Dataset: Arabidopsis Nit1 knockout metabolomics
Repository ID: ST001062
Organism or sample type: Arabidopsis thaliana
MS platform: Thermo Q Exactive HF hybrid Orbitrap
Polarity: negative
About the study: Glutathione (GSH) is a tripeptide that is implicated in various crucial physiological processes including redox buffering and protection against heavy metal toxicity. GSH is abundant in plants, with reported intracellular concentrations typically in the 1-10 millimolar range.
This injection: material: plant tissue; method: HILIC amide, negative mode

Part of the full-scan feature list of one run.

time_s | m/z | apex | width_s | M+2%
328 | 85.019 | 3.8e5 | 11 | -
328 | 323.042 | 3.2e5 | 4 | -
328 | 533.167 | 2.8e5 | 3 | -
329 | 149.023 | 1.4e6 | 11 | -
329 | 208.033 | 9.6e5 | 11 | -
329 | 438.998 | 7.3e5 | 11 | -
329 | 437.040 | 6.1e5 | 4 | -
329 | 346.831 | 2.3e5 | 5 | -
329 | 151.025 | 6.3e5 | 4 | -
329 | 248.080 | 4.0e5 | 7 | -
329 | 105.514 | 2.5e5 | 3 | -
329 | 419.029 | 2.2e5 | 2 | -
330 | 100.932 | 5.3e5 | 15 | -
330 | 514.019 | 1.2e6 | 2 | -
330 | 108.515 | 7.3e5 | 3 | -
330 | 502.016 | 4.0e5 | 2 | -
330 | 108.518 | 3.9e5 | 3 | -
330 | 339.110 | 2.9e5 | 6 | -
331 | 444.100 | 4.9e5 | 5 | -
331 | 337.361 | 2.3e5 | 3 | -
331 | 340.797 | 2.2e5 | 4 | -
332 | 100.003 | 7.2e5 | 5 | -
332 | 234.041 | 2.5e6 | 8 | -
332 | 115.002 | 1.5e6 | 7 | -
332 | 574.121 | 5.7e5 | 8 | -
332 | 114.030 | 4.2e5 | 4 | -
332 | 97.003 | 3.4e5 | 3 | -
332 | 136.047 | 2.2e5 | 4 | -
333 | 111.008 | 8.0e5 | 5 | -
333 | 339.192 | 4.5e5 | 2 | -
333 | 218.030 | 3.0e5 | 10 | -
333 | 339.181 | 4.0e5 | 5 | -
334 | 135.044 | 1.7e6 | 10 | -
334 | 426.068 | 6.3e5 | 11 | -
334 | 91.002 | 1.8e6 | 3 | -
334 | 129.018 | 1.6e6 | 4 | -
334 | 338.089 | 2.4e5 | 4 | -
335 | 701.135 | 3.7e5 | 7 | -
335 | 250.072 | 2.5e5 | 10 | -
336 | 91.002 | 2.0e6 | 6 | -
